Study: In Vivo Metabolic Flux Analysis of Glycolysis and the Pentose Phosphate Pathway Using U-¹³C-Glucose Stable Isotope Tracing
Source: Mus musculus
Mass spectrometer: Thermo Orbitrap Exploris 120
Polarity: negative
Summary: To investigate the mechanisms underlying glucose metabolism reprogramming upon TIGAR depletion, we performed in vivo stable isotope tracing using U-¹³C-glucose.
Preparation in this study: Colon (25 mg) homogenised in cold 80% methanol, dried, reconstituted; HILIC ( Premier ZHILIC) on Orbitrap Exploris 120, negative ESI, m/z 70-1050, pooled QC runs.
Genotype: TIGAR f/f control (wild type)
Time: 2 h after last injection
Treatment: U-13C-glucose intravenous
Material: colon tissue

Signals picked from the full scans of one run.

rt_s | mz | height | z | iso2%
33 | 333.1854 | 2.7e5 | - | -
33 | 489.2929 | 2.6e5 | - | -
33 | 448.2833 | 2.5e5 | - | -
34 | 451.1431 | 1.9e6 | 1 | -
34 | 471.3116 | 1.7e6 | 1 | -
34 | 329.2334 | 1.4e6 | 1 | -
34 | 466.2939 | 1.4e6 | 1 | -
34 | 203.0824 | 9.1e5 | - | -
34 | 165.0921 | 8.2e5 | - | -
34 | 177.0921 | 7.2e5 | - | -
34 | 335.2228 | 6.6e5 | 1 | -
34 | 422.2676 | 6.4e5 | - | -
34 | 201.1133 | 5.6e5 | - | -
34 | 466.3302 | 4.7e5 | - | -
34 | 947.6099 | 4.7e5 | 1 | -
34 | 830.5190 | 4.4e5 | - | -
34 | 387.2540 | 4.1e5 | - | -
34 | 408.2520 | 3.7e5 | - | -
34 | 449.2910 | 3.3e5 | - | -
34 | 344.2079 | 3.1e5 | - | -
34 | 453.1585 | 2.9e5 | - | -
34 | 530.3254 | 2.7e5 | - | -
34 | 283.1916 | 2.3e5 | - | -
34 | 181.0507 | 2.3e5 | - | -
34 | 134.0472 | 1.8e6 | - | -
34 | 233.1183 | 1.3e6 | - | -
34 | 552.2037 | 1.2e6 | 1 | -
34 | 296.0823 | 1.1e6 | - | -
34 | 438.2990 | 8.6e5 | 1 | -
34 | 455.2885 | 6.7e5 | 1 | -
34 | 329.1905 | 6.6e5 | - | -
34 | 271.2067 | 6.5e5 | 1 | -
34 | 570.3412 | 6.1e5 | 1 | -
34 | 189.1285 | 6.0e5 | - | -
34 | 349.2383 | 5.8e5 | - | -
34 | 381.2647 | 4.7e5 | - | -
34 | 598.3724 | 4.7e5 | - | -
34 | 914.6488 | 4.4e5 | 1 | -
34 | 434.2675 | 4.1e5 | - | -
34 | 832.5340 | 3.7e5 | - | -
34 | 438.2626 | 3.0e5 | - | -
34 | 301.1575 | 2.9e5 | - | -
34 | 499.2674 | 2.8e5 | - | -
34 | 872.6011 | 2.8e5 | - | -
34 | 828.5760 | 2.6e5 | - | -
34 | 529.3131 | 2.6e5 | - | -
34 | 487.3062 | 2.5e5 | - | -
34 | 489.3216 | 2.4e5 | - | -
34 | 255.1602 | 2.3e5 | - | -
34 | 884.6017 | 2.2e5 | - | -
34 | 383.2439 | 1.6e6 | 1 | -
34 | 783.5782 | 1.3e6 | 1 | 16
34 | 369.2281 | 1.2e6 | 1 | -
34 | 201.0710 | 7.1e5 | 1 | 25
34 | 331.2491 | 6.6e5 | - | -
34 | 551.2544 | 6.3e5 | - | -
34 | 327.2177 | 5.3e5 | - | -
34 | 80.9652 | 5.0e5 | - | -
34 | 688.3748 | 4.1e5 | - | -
34 | 496.3045 | 3.3e5 | - | -
34 | 550.1877 | 3.0e5 | - | -
34 | 270.1170 | 2.6e5 | - | -
34 | 323.0597 | 2.4e5 | - | -
34 | 237.0802 | 2.4e5 | - | -
34 | 124.9993 | 2.1e5 | - | -
34 | 405.2644 | 8.7e5 | - | -
34 | 491.2106 | 8.7e5 | 1 | -
34 | 204.1241 | 5.9e5 | - | -
34 | 89.0244 | 5.9e5 | - | -
34 | 427.2622 | 5.6e5 | - | -
34 | 508.2238 | 3.0e5 | - | -
34 | 844.5709 | 2.5e5 | - | -
34 | 424.2470 | 2.2e5 | - | -
35 | 201.0255 | 5.9e5 | - | -
35 | 498.2895 | 4.1e5 | 1 | -
35 | 465.2859 | 4.0e5 | - | -
35 | 112.9856 | 1.3e6 | - | -
35 | 451.3065 | 3.9e5 | - | -
35 | 567.2471 | 2.8e5 | - | -
35 | 512.2689 | 2.4e5 | - | -
35 | 487.2733 | 2.3e5 | - | -
36 | 663.3182 | 2.2e5 | - | -
36 | 109.0295 | 4.4e5 | - | -
36 | 731.3071 | 3.0e5 | - | -
36 | 353.0337 | 2.8e5 | - | -
36 | 406.2680 | 2.2e5 | - | -
37 | 121.0407 | 2.1e5 | - | -
37 | 117.9287 | 1.2e6 | - | -
37 | 206.9969 | 2.3e5 | - | -
38 | 125.0357 | 3.0e5 | - | -
40 | 159.9392 | 3.4e5 | - | -
40 | 730.3084 | 2.9e5 | - | -
41 | 158.9391 | 1.7e6 | - | -
41 | 117.9287 | 1.4e6 | - | -
42 | 241.0830 | 1.4e6 | 1 | -
42 | 247.0282 | 4.3e5 | 1 | -
43 | 73.0295 | 5.1e5 | - | -
44 | 162.9029 | 2.3e5 | - | -
44 | 168.9894 | 1.1e6 | - | -
44 | 160.9355 | 5.0e5 | - | -
44 | 173.9866 | 3.5e5 | - | -
44 | 171.1027 | 2.7e5 | - | -
45 | 85.0043 | 3.1e5 | - | -
45 | 174.0230 | 3.3e5 | - | -
45 | 208.1190 | 2.2e5 | - | -
46 | 134.8947 | 1.9e6 | - | -
46 | 137.0244 | 3.5e5 | - | -
46 | 203.0020 | 2.4e5 | - | -
46 | 194.9058 | 7.4e5 | - | -
46 | 158.9393 | 1.4e6 | - | -
46 | 271.9405 | 3.3e5 | - | -
47 | 154.9474 | 2.8e5 | - | -
48 | 161.9136 | 3.6e5 | - | -
48 | 238.9128 | 2.5e5 | - | -
48 | 229.9298 | 4.0e5 | - | -
48 | 129.0557 | 8.5e5 | - | -
49 | 117.9287 | 1.5e6 | - | -
49 | 182.0459 | 8.4e5 | 1 | -
50 | 117.9287 | 1.7e6 | - | -
50 | 606.3526 | 1.2e6 | 1 | 13
50 | 188.0023 | 7.1e5 | 1 | -
50 | 293.1798 | 3.6e5 | 1 | -
50 | 286.9819 | 2.7e5 | - | -
50 | 245.0292 | 2.3e5 | 1 | -
50 | 210.9453 | 6.1e5 | 1 | -
50 | 339.9858 | 4.2e5 | 1 | -
50 | 118.9269 | 4.1e5 | - | -
50 | 226.9608 | 3.9e5 | - | -
50 | 227.9587 | 3.8e5 | - | -
50 | 287.9799 | 3.0e5 | 1 | -
50 | 278.9670 | 2.8e5 | 1 | 56
50 | 192.9813 | 2.8e5 | - | -
50 | 634.3842 | 2.6e5 | 1 | -
52 | 232.8592 | 1.4e6 | - | -
52 | 168.9894 | 1.1e6 | - | -
52 | 233.8973 | 8.3e5 | - | -
52 | 209.8529 | 5.9e5 | - | -
52 | 158.9011 | 2.8e5 | - | -
52 | 186.8466 | 2.2e5 | - | -
52 | 217.0176 | 5.0e5 | - | -
52 | 115.0765 | 2.5e5 | - | -
52 | 233.0125 | 3.0e5 | - | -
54 | 101.0608 | 2.5e5 | - | -
54 | 141.0169 | 3.2e5 | - | -
54 | 311.2228 | 3.3e5 | - | -
55 | 154.9474 | 3.2e5 | - | -
55 | 227.0674 | 1.3e6 | 1 | -
56 | 326.9927 | 2.2e5 | - | -
56 | 149.0608 | 5.4e5 | - | -
57 | 149.0608 | 7.2e5 | 1 | -
57 | 233.0125 | 3.5e5 | - | -
57 | 223.0360 | 3.2e5 | - | -
58 | 85.0043 | 2.8e5 | - | -
58 | 141.0169 | 3.6e5 | - | -
59 | 118.9269 | 3.5e5 | - | -
59 | 194.9058 | 1.6e6 | - | -
59 | 195.9058 | 2.5e5 | 1 | -
59 | 467.3015 | 6.2e5 | - | -
60 | 141.0169 | 3.6e5 | - | -
61 | 217.8539 | 3.5e5 | - | -
62 | 216.8538 | 1.6e6 | - | -
62 | 80.9652 | 3.4e5 | - | -
62 | 279.9955 | 2.9e5 | 1 | -
62 | 406.2679 | 2.2e5 | - | -
62 | 257.0779 | 4.5e5 | - | -
62 | 119.9761 | 2.6e5 | - | -
62 | 153.9816 | 3.0e5 | - | -
63 | 191.9838 | 3.4e5 | - | -
63 | 405.2645 | 8.5e5 | - | -
64 | 640.2402 | 2.8e5 | - | -
64 | 203.0020 | 4.4e5 | 1 | -
65 | 172.9579 | 2.5e5 | - | -
65 | 154.9474 | 3.5e5 | - | -
65 | 139.0764 | 2.2e5 | - | -
65 | 261.0074 | 3.8e5 | 1 | -
65 | 73.0295 | 3.8e5 | - | -
66 | 233.0126 | 8.3e5 | 1 | 5
66 | 129.0194 | 4.1e5 | - | -
66 | 87.0087 | 7.4e5 | - | -
67 | 168.9894 | 1.1e6 | - | -
67 | 73.0295 | 4.2e5 | - | -
67 | 87.0088 | 9.2e5 | 1 | 9
67 | 90.0188 | 3.9e5 | - | -
67 | 299.0071 | 6.4e5 | - | -
67 | 405.0957 | 3.9e5 | 1 | -
67 | 204.1241 | 2.5e5 | - | -
68 | 300.0051 | 8.1e5 | 1 | -
68 | 389.1218 | 5.0e5 | 1 | -
68 | 268.0439 | 2.7e5 | 1 | -
68 | 301.0026 | 2.4e5 | - | -
68 | 134.0472 | 7.3e5 | - | -
68 | 424.0572 | 2.8e5 | - | -
68 | 264.9810 | 4.4e5 | 1 | -
68 | 141.0170 | 3.8e5 | - | -
68 | 205.0482 | 2.7e5 | - | -
68 | 283.9915 | 2.4e5 | - | -
69 | 168.9894 | 1.0e6 | - | -
69 | 175.0183 | 5.1e5 | 1 | -
70 | 115.0401 | 3.5e5 | - | -
70 | 175.0183 | 7.1e5 | 1 | 6
70 | 227.9972 | 4.7e5 | - | -
71 | 184.0696 | 1.1e6 | - | -
71 | 233.9725 | 4.1e5 | - | -
71 | 369.2282 | 1.1e6 | - | -
72 | 522.2838 | 3.0e5 | - | -
72 | 73.0295 | 4.3e5 | - | -
72 | 384.0255 | 3.6e5 | - | -
72 | 168.9894 | 1.0e6 | - | -
72 | 533.1863 | 3.6e5 | 1 | 10
72 | 135.0441 | 3.2e5 | - | -
72 | 358.9836 | 2.7e5 | - | -
72 | 589.1059 | 2.6e5 | - | -
72 | 119.9761 | 2.5e5 | - | -
73 | 674.3770 | 7.2e5 | 1 | -
73 | 619.2888 | 4.7e5 | - | -
73 | 370.2316 | 3.0e5 | 1 | -
73 | 597.3048 | 2.9e5 | - | -
73 | 383.0280 | 1.5e6 | 1 | 3
73 | 89.0244 | 5.0e5 | - | -
73 | 382.0303 | 9.5e5 | - | -
73 | 514.2844 | 4.3e5 | - | -
73 | 135.0442 | 2.4e5 | - | -
73 | 268.0966 | 2.3e5 | - | -
74 | 84.9512 | 8.1e5 | - | -
74 | 599.3204 | 6.9e5 | 1 | -
74 | 89.0244 | 4.3e5 | - | -
75 | 218.9969 | 2.6e5 | - | -
76 | 195.9058 | 2.8e5 | - | -
76 | 194.9059 | 1.7e6 | - | -
76 | 161.9136 | 2.3e5 | - | -
76 | 229.9299 | 5.2e5 | - | -
77 | 409.2868 | 2.2e5 | - | -
77 | 147.0299 | 5.0e5 | - | -
77 | 271.9404 | 4.7e5 | - | -
77 | 503.2683 | 2.6e5 | 1 | -
78 | 168.9894 | 9.0e5 | - | -
78 | 211.9193 | 2.9e5 | - | -
78 | 285.2072 | 2.5e5 | 1 | -
79 | 147.0299 | 1.4e6 | 1 | -
79 | 168.9896 | 8.1e5 | - | -
79 | 129.0194 | 3.9e5 | - | -
79 | 141.0169 | 4.3e5 | - | -
79 | 218.9583 | 2.3e5 | - | -
79 | 226.8303 | 2.2e5 | - | -
80 | 126.9050 | 1.4e6 | - | -
80 | 111.0200 | 6.4e5 | - | -
80 | 201.0255 | 8.3e5 | - | -
80 | 110.0248 | 7.7e5 | - | -
81 | 153.0305 | 6.3e5 | - | -
81 | 169.0176 | 2.5e5 | - | -
82 | 94.9950 | 4.6e5 | - | -
82 | 299.9799 | 3.2e5 | 1 | -
82 | 114.9493 | 3.1e5 | - | -
82 | 265.1479 | 1.4e6 | 1 | 6
82 | 360.0008 | 1.2e6 | 1 | 6
82 | 168.9894 | 1.0e6 | - | -
82 | 651.3499 | 6.8e5 | 1 | -
82 | 82.0298 | 3.7e5 | - | -
82 | 85.0043 | 3.3e5 | - | -
82 | 566.0311 | 2.9e5 | 1 | -
82 | 298.9820 | 2.8e5 | - | -
82 | 582.0051 | 2.4e5 | 1 | -
82 | 359.0030 | 1.0e6 | - | -
82 | 249.0824 | 7.8e5 | - | -
82 | 140.0353 | 6.9e5 | 1 | -
82 | 325.0654 | 6.3e5 | - | -
82 | 525.0876 | 5.7e5 | 1 | 13
82 | 325.0529 | 5.0e5 | 1 | -
82 | 543.0514 | 4.6e5 | - | -
82 | 509.1138 | 4.3e5 | 1 | 13
82 | 544.0487 | 3.2e5 | - | -
82 | 182.0459 | 2.7e5 | - | -
82 | 283.0524 | 2.7e5 | - | -
82 | 205.0732 | 2.5e5 | - | -
82 | 98.9491 | 2.4e5 | - | -
82 | 246.0723 | 1.9e6 | - | -
82 | 306.0579 | 1.7e6 | 1 | -
82 | 248.0790 | 1.6e6 | - | -
82 | 247.0757 | 1.5e6 | - | -
82 | 152.0353 | 1.2e6 | 1 | 7
82 | 153.0306 | 1.2e6 | - | -
82 | 360.9982 | 4.9e5 | - | -
82 | 197.0229 | 3.6e5 | - | -
82 | 250.0857 | 3.1e5 | - | -
82 | 282.0490 | 2.8e5 | - | -
82 | 490.1419 | 2.7e5 | - | -
83 | 244.0596 | 4.6e5 | - | -
83 | 203.0665 | 2.6e5 | - | -
83 | 177.0339 | 1.1e6 | 1 | 7
83 | 284.0557 | 3.1e5 | - | -
83 | 118.9269 | 7.5e5 | - | -
83 | 417.0567 | 6.2e5 | 1 | -
83 | 401.0826 | 5.4e5 | 1 | -
83 | 112.9856 | 5.3e5 | - | -
83 | 80.9652 | 4.6e5 | - | -
83 | 194.0493 | 3.1e5 | - | -
83 | 436.0177 | 9.2e5 | 1 | -
83 | 572.2186 | 2.5e5 | - | -
83 | 473.9740 | 2.3e5 | - | -
84 | 210.0078 | 1.5e6 | - | -
84 | 92.0254 | 1.1e6 | - | -
84 | 435.0204 | 9.7e5 | - | -
84 | 136.0283 | 5.5e5 | - | -
84 | 572.0568 | 5.0e5 | 1 | -
84 | 324.9770 | 3.9e5 | - | -
84 | 343.9876 | 3.4e5 | - | -
84 | 194.0129 | 1.4e6 | - | -
84 | 114.9341 | 1.2e6 | - | -
84 | 197.0229 | 3.7e5 | - | -
84 | 437.0149 | 3.1e5 | - | -
84 | 571.0592 | 2.3e5 | - | -
84 | 201.0709 | 2.2e5 | - | -
84 | 379.1007 | 1.6e6 | 1 | 6
84 | 202.0788 | 9.6e5 | - | -
84 | 293.1799 | 4.1e5 | - | -
84 | 99.9258 | 4.0e5 | - | -
84 | 340.9929 | 2.8e5 | - | -
85 | 89.0244 | 5.3e5 | - | -
85 | 203.0866 | 4.8e5 | - | -
85 | 114.9341 | 1.2e6 | - | -
85 | 136.0283 | 7.3e5 | 1 | -
85 | 326.9895 | 1.8e6 | - | -
85 | 232.9620 | 6.9e5 | 1 | 13
85 | 571.2890 | 5.4e5 | 1 | 11
85 | 464.0253 | 4.3e5 | - | -
85 | 227.9255 | 3.4e5 | - | -
85 | 792.0230 | 2.7e5 | 1 | -
85 | 235.9566 | 1.4e6 | 1 | -
85 | 217.0218 | 9.4e5 | 1 | 20
85 | 168.9894 | 9.2e5 | - | -
85 | 328.9849 | 7.7e5 | 1 | 14
85 | 486.0074 | 4.2e5 | 1 | -
85 | 656.9819 | 3.3e5 | 1 | -
85 | 655.9840 | 2.3e5 | - | -
86 | 309.0257 | 1.3e6 | 1 | 8
86 | 463.0281 | 3.2e5 | - | -
86 | 137.0379 | 3.3e5 | - | -
86 | 501.9813 | 3.1e5 | - | -
86 | 194.9059 | 1.6e6 | - | -
86 | 250.9721 | 1.3e6 | 1 | 43
86 | 110.9758 | 6.9e5 | - | -
86 | 365.9429 | 3.8e5 | - | -
86 | 192.0666 | 3.5e5 | - | -
86 | 364.9453 | 3.1e5 | 1 | 39
86 | 197.0229 | 2.6e5 | - | -
86 | 112.0517 | 1.1e6 | 1 | -
86 | 181.0506 | 8.6e5 | 1 | -
86 | 115.0037 | 2.2e5 | - | -
87 | 251.9699 | 1.9e6 | 1 | -
87 | 121.0295 | 9.3e5 | 1 | -
87 | 168.9894 | 8.3e5 | 1 | -
87 | 154.9474 | 5.2e5 | - | -
88 | 172.9579 | 3.2e5 | - | -
89 | 236.9922 | 2.2e5 | - | -
90 | 236.9713 | 1.2e6 | - | -
90 | 288.8988 | 2.3e5 | - | -
90 | 229.9299 | 5.5e5 | - | -
90 | 271.9405 | 5.2e5 | - | -
90 | 134.0472 | 2.5e5 | - | -
90 | 101.0608 | 2.5e5 | - | -
91 | 211.9193 | 2.9e5 | - | -
91 | 141.0170 | 5.0e5 | - | -
91 | 89.0244 | 4.0e5 | - | -
92 | 245.0779 | 2.8e5 | 1 | -
92 | 201.0255 | 1.2e6 | - | -
93 | 131.0714 | 1.0e6 | 1 | 8
93 | 168.9894 | 7.6e5 | - | -
93 | 161.9136 | 5.0e5 | - | -
94 | 115.9207 | 2.2e5 | - | -
94 | 171.8853 | 9.0e5 | - | -
94 | 117.0557 | 2.7e5 | - | -
95 | 106.9184 | 1.4e6 | - | -
95 | 116.9287 | 9.8e5 | - | -
95 | 217.8782 | 5.8e5 | - | -
95 | 235.8439 | 3.4e5 | - | -
95 | 197.9064 | 1.2e6 | 1 | 57
95 | 168.9894 | 8.6e5 | - | -
95 | 225.9266 | 7.4e5 | - | -
95 | 240.9249 | 6.3e5 | - | -
95 | 202.0788 | 7.9e5 | 1 | -
95 | 249.8920 | 6.8e5 | - | -
95 | 203.0866 | 3.7e5 | - | -
95 | 247.8984 | 3.5e5 | - | -
95 | 206.9745 | 3.1e5 | - | -
95 | 242.9203 | 2.4e5 | - | -
95 | 219.8753 | 2.1e5 | - | -
95 | 171.8853 | 9.1e5 | - | -
95 | 241.9227 | 5.2e5 | - | -
95 | 89.0244 | 4.5e5 | - | -
95 | 216.8804 | 3.2e5 | - | -
95 | 195.9298 | 2.2e5 | - | -
96 | 116.9286 | 1.8e6 | - | -
96 | 134.8946 | 3.2e5 | - | -
96 | 142.9986 | 2.4e5 | - | -
96 | 146.9660 | 9.4e5 | - | -
96 | 194.9058 | 2.8e5 | - | -
97 | 254.0154 | 8.9e5 | 1 | -
97 | 236.0048 | 4.2e5 | 1 | -
97 | 134.8947 | 3.8e5 | - | -
97 | 99.0087 | 6.4e5 | - | -
